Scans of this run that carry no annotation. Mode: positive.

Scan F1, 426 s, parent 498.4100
Major: 496.3155, 451.2756, 433.2688, 177.1170, 133.0919, 89.0660
Minor: 496.8162, 481.3734, 327.2055, 243.2372

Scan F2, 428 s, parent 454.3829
Major: 177.1157, 133.0922, 89.0661
Minor: 239.1590, 165.0960, 155.1849, 147.1203, 134.0949, 131.0755, 117.0980

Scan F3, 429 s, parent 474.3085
Major: 474.3018, 438.2884
Minor: 438.7935, 205.1284, 201.1018, 189.1322, 165.0954, 160.0641, 151.0784, 131.0735

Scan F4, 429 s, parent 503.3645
Major: 503.3571
Minor: 501.3574, 500.3745, 467.7967, 467.2942, 451.2762, 433.2650, 161.0903, 131.0769, 103.0444

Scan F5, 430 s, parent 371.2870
Major: 369.2851, 149.1387, 135.1219, 133.1069, 123.0489, 105.0768, 95.0923, 93.0761
Minor: 124.0554, 107.0896

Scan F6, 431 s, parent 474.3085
Major: 474.3014, 438.2920
Minor: 438.7975, 259.1420, 205.1256, 201.1009, 178.0361, 165.0967, 135.1243, 131.0763

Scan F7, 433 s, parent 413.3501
Major: 413.3448, 215.1843, 175.1542, 161.1378, 147.1213, 145.1061, 135.1238, 133.1060, 121.1071, 107.0908

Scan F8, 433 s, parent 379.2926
Major: 123.0496
Minor: 362.2784, 361.2773, 333.2848, 163.0807, 149.0649, 137.0658, 124.0530, 111.0480, 95.0914

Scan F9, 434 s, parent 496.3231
Major: 155.0157, 98.9908
Minor: 494.3000, 493.3004, 467.8104, 467.3117, 331.1833, 173.0241, 117.0591, 81.0766

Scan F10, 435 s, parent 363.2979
Major: 137.0647, 123.0499
Minor: 179.0750, 165.0951, 163.0797, 149.0663, 95.0552, 81.0748

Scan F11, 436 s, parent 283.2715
Major: 149.1375, 135.1224, 121.1065, 107.0909, 97.1068, 97.0715, 95.0920, 93.0760, 83.0922, 81.0770

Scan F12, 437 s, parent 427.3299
Major: 151.0806
Minor: 357.2368, 339.2245, 205.1266, 191.1112, 177.0959, 165.0951, 152.0838, 135.1229, 123.1214

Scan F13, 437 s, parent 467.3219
Major: 467.3154, 317.2490
Minor: 465.2994, 464.3080, 318.2525, 261.1859, 194.1321, 152.0846, 151.0818, 149.1034

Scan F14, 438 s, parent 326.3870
Major: 326.3822, 186.2266
Minor: 187.2300, 184.2110

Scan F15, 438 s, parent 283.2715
Major: 149.1381, 135.1221, 121.1066, 107.0913, 97.1067, 97.0708, 95.0915, 93.0756, 83.0921, 81.0766

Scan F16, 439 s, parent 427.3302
Major: 151.0808
Minor: 357.2336, 339.2258, 205.1268, 192.1148, 191.1115, 177.0963, 165.0962, 152.0838, 135.1217

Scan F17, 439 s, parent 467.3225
Major: 467.3156, 317.2492
Minor: 465.2999, 318.2535, 315.2409, 261.1904, 194.1316, 193.1258, 151.0811, 149.1029

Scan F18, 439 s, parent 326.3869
Major: 326.3824, 186.2267
Minor: 187.2301, 184.2111, 95.0916

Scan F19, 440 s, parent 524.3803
Major: 184.0783
Minor: 524.3726, 506.3638, 489.3311, 258.1147, 185.0826, 131.0753, 125.0061, 104.1127, 86.1028

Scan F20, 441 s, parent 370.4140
Major: 370.4089
Minor: 313.3699, 312.3635, 230.2531, 228.2354, 213.2471, 212.2425, 184.2124, 170.1980, 72.0863

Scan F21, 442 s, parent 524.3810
Major: 184.0782
Minor: 506.3645, 489.8316, 489.3244, 341.3101, 185.0819, 131.0758, 125.0060, 117.0975, 104.1129

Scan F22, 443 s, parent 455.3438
Major: 455.3371
Minor: 453.3486, 363.2935, 189.1735, 166.9889, 165.0962, 159.1230, 135.1244, 115.0423, 109.1064

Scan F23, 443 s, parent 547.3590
Major: 523.3339, 518.3369, 491.2873, 487.2824, 433.2422, 375.2046, 184.0811, 175.1389, 117.0969, 103.0448

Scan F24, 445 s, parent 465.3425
Major: 465.3363
Minor: 463.3058, 427.3625, 381.2765, 317.2557, 294.3186, 165.0977, 151.0814, 149.0983, 147.1215

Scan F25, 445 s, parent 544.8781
Major: 543.3348, 518.3470, 492.2828, 487.2816, 433.2461, 375.2044, 175.1391, 131.0771, 117.0965, 103.0452

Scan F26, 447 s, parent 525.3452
Major: 184.0777, 104.1128
Minor: 496.8392, 496.3330, 341.3036, 258.1176, 185.0799, 125.0061, 117.0967, 86.1026

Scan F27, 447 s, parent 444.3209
Major: 165.0956, 165.0600, 151.0815, 136.0824, 123.0493
Minor: 191.1130, 189.1338, 182.0856, 149.1006, 95.0915

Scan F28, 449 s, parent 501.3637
Major: 501.3574
Minor: 499.3761, 499.3358, 483.3474, 467.8122, 467.3134, 357.2601, 157.1268, 131.0734, 87.0516

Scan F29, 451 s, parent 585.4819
Major: 583.8637, 583.3596, 279.2359, 261.2252
Minor: 547.3504, 297.2460, 280.2400, 253.2205, 135.1227, 131.0761

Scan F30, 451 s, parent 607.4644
Major: 607.4574, 337.2395, 165.0960
Minor: 605.8771, 605.3727, 569.8640, 338.2447, 306.0794, 131.0759, 117.0965

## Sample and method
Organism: Mus musculus
MS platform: impact
Health: healthy
Material: feces
Treatment: uninfected control
Infection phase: post
Extract: 50% methanol
Latitude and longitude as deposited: 32.84 N, 117.26 W
Method: LC-MS C18 positive ESI, maXis Impact
Time: day 24 post-infection
Repository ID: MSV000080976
